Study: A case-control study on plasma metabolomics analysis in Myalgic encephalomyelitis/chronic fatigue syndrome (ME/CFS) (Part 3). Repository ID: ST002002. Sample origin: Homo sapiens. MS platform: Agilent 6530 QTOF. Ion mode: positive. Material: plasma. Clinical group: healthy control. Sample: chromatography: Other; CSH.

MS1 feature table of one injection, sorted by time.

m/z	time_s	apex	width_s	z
145.085	821	2.8e3	11	-
383.326	822	2.5e3	4	-
241.220	822	3.5e3	15	-
237.170	822	3.4e3	11	-
272.259	823	3.3e3	9	-
255.231	824	4.8e3	22	-
146.069	824	2.5e3	7	-
224.126	825	2.8e3	8	-
272.146	825	2.8e3	3	-
324.204	826	2.6e3	10	-
302.142	826	2.6e3	7	-
218.127	827	2.3e3	5	-
222.119	827	2.3e3	3	-
272.265	828	3.3e3	5	-
246.240	828	3.2e3	25	-
189.059	828	2.5e3	11	-
125.093	829	6.0e3	2	-
139.121	831	3.8e3	7	-
120.094	831	2.4e3	5	-
196.132	831	2.3e3	2	-
183.117	831	2.3e3	4	-
212.195	831	3.9e3	6	-
162.114	831	2.7e3	7	-
748.042	831	2.3e3	11	-
163.099	832	2.3e3	2	-
140.076	832	2.8e3	3	-
522.877	833	2.6e3	10	-
152.048	833	2.8e3	5	-
300.148	835	9.9e3	3	-
383.327	835	2.7e3	9	-
302.144	835	2.5e3	3	-
157.112	835	2.4e3	7	-
130.098	836	3.1e3	6	-
255.229	836	3.6e3	6	-
136.072	836	2.5e3	4	-
167.106	838	2.6e3	5	-
